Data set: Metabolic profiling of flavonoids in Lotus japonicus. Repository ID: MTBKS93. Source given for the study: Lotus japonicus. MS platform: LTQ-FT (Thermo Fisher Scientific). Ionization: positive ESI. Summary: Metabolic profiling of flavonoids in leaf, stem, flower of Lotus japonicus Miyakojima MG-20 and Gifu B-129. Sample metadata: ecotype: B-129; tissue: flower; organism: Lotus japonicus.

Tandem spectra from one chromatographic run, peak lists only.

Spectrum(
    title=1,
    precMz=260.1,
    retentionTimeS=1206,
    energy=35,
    Mz=[98.0, 99.1, 140.1, 242.1, 243.1],
    RelativeIntensity=[999, 50, 26, 330, 54]
)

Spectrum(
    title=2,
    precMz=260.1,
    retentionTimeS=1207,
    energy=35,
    Mz=[98.0, 99.1, 140.1, 242.1, 243.2],
    RelativeIntensity=[999, 54, 34, 302, 49]
)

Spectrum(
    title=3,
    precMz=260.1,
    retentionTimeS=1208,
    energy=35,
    Mz=[98.0, 99.1, 140.1, 242.2, 243.2],
    RelativeIntensity=[999, 44, 20, 390, 48]
)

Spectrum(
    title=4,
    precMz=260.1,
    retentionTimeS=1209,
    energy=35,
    Mz=[98.0, 99.0, 140.1, 242.1, 243.2],
    RelativeIntensity=[999, 67, 40, 335, 48]
)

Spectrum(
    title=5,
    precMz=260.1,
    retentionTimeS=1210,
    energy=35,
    Mz=[98.0, 99.0, 140.1, 242.1, 243.2],
    RelativeIntensity=[999, 62, 19, 317, 45]
)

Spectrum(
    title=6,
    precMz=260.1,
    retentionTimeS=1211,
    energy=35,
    Mz=[98.0, 99.1, 140.1, 242.1, 243.2],
    RelativeIntensity=[999, 57, 24, 329, 43]
)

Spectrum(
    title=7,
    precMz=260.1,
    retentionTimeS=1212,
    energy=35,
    Mz=[98.0, 99.1, 140.2, 242.1, 243.2],
    RelativeIntensity=[999, 53, 33, 336, 37]
)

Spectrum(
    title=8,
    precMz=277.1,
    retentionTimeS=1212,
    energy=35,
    Mz=[98.0, 99.0, 162.8, 180.1, 260.1, 261.2],
    RelativeIntensity=[999, 31, 11, 19, 851, 66]
)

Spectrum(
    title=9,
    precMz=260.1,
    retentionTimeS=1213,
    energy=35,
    Mz=[98.0, 99.0, 140.1, 242.1, 243.2],
    RelativeIntensity=[999, 52, 30, 334, 40]
)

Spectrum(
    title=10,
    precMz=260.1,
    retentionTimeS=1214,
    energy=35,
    Mz=[98.0, 99.0, 140.1, 242.1, 243.2],
    RelativeIntensity=[999, 50, 49, 307, 41]
)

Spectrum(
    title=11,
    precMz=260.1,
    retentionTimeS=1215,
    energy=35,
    Mz=[98.0, 99.1, 140.1, 242.2, 243.3],
    RelativeIntensity=[999, 41, 30, 346, 43]
)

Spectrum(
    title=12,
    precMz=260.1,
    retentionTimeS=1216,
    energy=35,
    Mz=[98.0, 99.1, 140.1, 242.1, 243.1],
    RelativeIntensity=[999, 53, 23, 322, 23]
)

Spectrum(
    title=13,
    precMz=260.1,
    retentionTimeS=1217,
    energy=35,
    Mz=[98.0, 99.1, 140.1, 242.1, 243.2],
    RelativeIntensity=[999, 48, 29, 350, 30]
)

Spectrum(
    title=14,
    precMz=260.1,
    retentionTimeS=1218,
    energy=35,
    Mz=[98.0, 99.0, 140.0, 242.1, 243.1],
    RelativeIntensity=[999, 54, 28, 322, 38]
)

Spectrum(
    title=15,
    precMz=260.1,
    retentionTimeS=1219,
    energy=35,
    Mz=[98.0, 99.1, 140.1, 242.2, 243.2],
    RelativeIntensity=[999, 51, 29, 326, 56]
)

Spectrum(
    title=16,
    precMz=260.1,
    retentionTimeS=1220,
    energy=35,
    Mz=[98.0, 99.0, 140.0, 242.1, 243.2],
    RelativeIntensity=[999, 60, 33, 354, 40]
)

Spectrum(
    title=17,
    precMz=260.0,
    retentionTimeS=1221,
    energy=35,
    Mz=[98.0, 99.1, 140.1, 242.2, 243.2],
    RelativeIntensity=[999, 52, 20, 291, 41]
)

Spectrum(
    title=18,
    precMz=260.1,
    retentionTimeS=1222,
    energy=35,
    Mz=[98.1, 99.1, 140.1, 242.2, 243.3],
    RelativeIntensity=[999, 37, 29, 295, 40]
)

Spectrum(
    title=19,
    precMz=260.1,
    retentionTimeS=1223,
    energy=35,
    Mz=[98.0, 99.0, 140.0, 242.1, 243.2],
    RelativeIntensity=[999, 56, 23, 279, 35]
)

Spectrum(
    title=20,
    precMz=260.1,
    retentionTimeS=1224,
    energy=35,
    Mz=[98.0, 99.1, 140.0, 242.1, 243.1],
    RelativeIntensity=[999, 55, 31, 333, 43]
)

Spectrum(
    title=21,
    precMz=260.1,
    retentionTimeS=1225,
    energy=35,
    Mz=[98.0, 99.0, 140.1, 242.1, 243.2],
    RelativeIntensity=[999, 58, 38, 310, 36]
)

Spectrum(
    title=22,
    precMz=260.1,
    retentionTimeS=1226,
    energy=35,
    Mz=[98.0, 99.1, 140.2, 242.1, 243.2],
    RelativeIntensity=[999, 52, 32, 319, 49]
)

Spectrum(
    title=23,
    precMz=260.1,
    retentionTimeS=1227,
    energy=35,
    Mz=[98.0, 99.1, 140.1, 242.2, 243.3],
    RelativeIntensity=[999, 66, 27, 352, 39]
)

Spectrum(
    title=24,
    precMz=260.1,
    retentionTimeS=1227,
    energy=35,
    Mz=[98.0, 99.1, 140.1, 242.1, 243.2],
    RelativeIntensity=[999, 50, 44, 350, 36]
)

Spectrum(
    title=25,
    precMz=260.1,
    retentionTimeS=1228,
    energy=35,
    Mz=[98.0, 99.0, 140.0, 242.1, 243.2],
    RelativeIntensity=[999, 46, 35, 326, 32]
)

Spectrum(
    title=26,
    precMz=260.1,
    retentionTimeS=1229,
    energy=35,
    Mz=[98.0, 99.0, 140.0, 242.2, 243.1],
    RelativeIntensity=[999, 55, 33, 322, 33]
)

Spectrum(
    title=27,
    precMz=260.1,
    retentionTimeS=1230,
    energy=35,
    Mz=[98.0, 99.0, 140.1, 242.1, 243.1],
    RelativeIntensity=[999, 51, 29, 322, 36]
)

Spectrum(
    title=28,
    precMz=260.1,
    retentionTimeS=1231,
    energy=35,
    Mz=[98.0, 99.0, 140.1, 242.1, 243.2],
    RelativeIntensity=[999, 64, 42, 307, 36]
)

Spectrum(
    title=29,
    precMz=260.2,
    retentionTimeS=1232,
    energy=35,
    Mz=[98.0, 99.1, 140.1, 242.1, 243.1],
    RelativeIntensity=[999, 53, 37, 294, 45]
)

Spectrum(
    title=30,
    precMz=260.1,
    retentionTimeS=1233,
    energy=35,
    Mz=[98.0, 99.1, 140.0, 242.3, 243.1],
    RelativeIntensity=[999, 59, 29, 302, 45]
)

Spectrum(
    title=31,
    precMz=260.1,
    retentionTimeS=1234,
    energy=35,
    Mz=[98.0, 99.0, 140.1, 242.1, 243.2],
    RelativeIntensity=[999, 53, 29, 320, 46]
)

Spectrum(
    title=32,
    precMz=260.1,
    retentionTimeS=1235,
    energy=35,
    Mz=[98.0, 99.1, 140.0, 242.1, 243.1],
    RelativeIntensity=[999, 49, 24, 326, 33]
)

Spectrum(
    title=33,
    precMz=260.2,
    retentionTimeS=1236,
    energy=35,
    Mz=[98.0, 99.1, 140.1, 242.1, 243.2],
    RelativeIntensity=[999, 62, 29, 369, 50]
)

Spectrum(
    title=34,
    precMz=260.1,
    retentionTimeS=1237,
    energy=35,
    Mz=[98.0, 99.0, 140.0, 242.1, 243.2],
    RelativeIntensity=[999, 50, 33, 337, 58]
)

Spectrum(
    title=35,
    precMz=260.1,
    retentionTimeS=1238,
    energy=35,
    Mz=[98.0, 99.1, 140.0, 242.0, 243.2],
    RelativeIntensity=[999, 64, 25, 320, 22]
)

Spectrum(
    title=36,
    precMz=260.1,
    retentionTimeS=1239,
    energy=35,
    Mz=[98.0, 99.1, 140.1, 242.2, 243.1],
    RelativeIntensity=[999, 50, 34, 331, 43]
)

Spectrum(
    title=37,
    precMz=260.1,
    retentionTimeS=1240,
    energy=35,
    Mz=[98.0, 99.1, 140.0, 242.1, 243.2],
    RelativeIntensity=[999, 49, 32, 336, 46]
)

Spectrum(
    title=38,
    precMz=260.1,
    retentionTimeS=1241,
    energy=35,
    Mz=[98.0, 99.0, 140.1, 242.1, 243.2],
    RelativeIntensity=[999, 53, 27, 342, 45]
)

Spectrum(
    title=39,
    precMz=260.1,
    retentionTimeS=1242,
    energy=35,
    Mz=[98.0, 99.1, 140.1, 242.2, 243.3],
    RelativeIntensity=[999, 45, 44, 399, 50]
)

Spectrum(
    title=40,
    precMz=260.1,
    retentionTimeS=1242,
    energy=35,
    Mz=[98.0, 99.0, 140.2, 242.1, 243.2],
    RelativeIntensity=[999, 57, 33, 396, 43]
)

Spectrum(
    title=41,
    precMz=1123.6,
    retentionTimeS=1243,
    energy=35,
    Mz=[863.5, 864.5, 881.7, 898.5, 948.8, 994.6, 995.6, 996.7, 1037.6, 1038.6, 1039.5, 1061.8, 1065.7, 1066.7, 1067.6, 1095.6, 1096.6, 1105.7, 1106.6, 1107.7],
    RelativeIntensity=[30, 17, 13, 16, 20, 62, 42, 11, 29, 17, 11, 13, 999, 578, 181, 42, 17, 254, 135, 52]
)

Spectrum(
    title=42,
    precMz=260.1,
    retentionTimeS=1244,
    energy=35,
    Mz=[98.0, 99.1, 140.0, 242.1, 243.2],
    RelativeIntensity=[999, 57, 21, 319, 36]
)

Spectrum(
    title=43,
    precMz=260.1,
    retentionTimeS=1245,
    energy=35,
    Mz=[98.0, 99.0, 140.1, 242.1, 243.2],
    RelativeIntensity=[999, 57, 43, 334, 50]
)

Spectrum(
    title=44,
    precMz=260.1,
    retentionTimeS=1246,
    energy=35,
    Mz=[98.0, 99.1, 140.2, 242.2, 243.3],
    RelativeIntensity=[999, 58, 31, 300, 38]
)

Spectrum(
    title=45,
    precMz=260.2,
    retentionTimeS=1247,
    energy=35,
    Mz=[98.1, 99.0, 140.2, 242.2, 243.2],
    RelativeIntensity=[999, 62, 40, 330, 34]
)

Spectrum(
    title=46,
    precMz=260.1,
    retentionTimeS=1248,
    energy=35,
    Mz=[98.0, 99.1, 140.1, 242.1, 243.2],
    RelativeIntensity=[999, 55, 28, 315, 30]
)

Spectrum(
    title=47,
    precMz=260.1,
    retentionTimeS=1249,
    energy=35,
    Mz=[98.0, 99.1, 140.0, 242.1, 243.3],
    RelativeIntensity=[999, 58, 32, 316, 28]
)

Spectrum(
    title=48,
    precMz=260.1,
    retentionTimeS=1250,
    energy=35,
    Mz=[98.0, 99.1, 140.1, 242.1, 243.2],
    RelativeIntensity=[999, 47, 27, 315, 32]
)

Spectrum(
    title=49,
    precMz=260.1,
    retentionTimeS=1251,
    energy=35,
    Mz=[98.0, 99.1, 140.1, 242.1, 243.2],
    RelativeIntensity=[999, 61, 40, 338, 44]
)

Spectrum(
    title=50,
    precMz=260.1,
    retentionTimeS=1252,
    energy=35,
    Mz=[98.0, 99.1, 140.1, 242.2, 243.3],
    RelativeIntensity=[999, 51, 27, 297, 53]
)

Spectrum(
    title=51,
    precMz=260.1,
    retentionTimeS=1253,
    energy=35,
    Mz=[98.0, 99.1, 140.1, 242.2, 243.3],
    RelativeIntensity=[999, 47, 27, 350, 41]
)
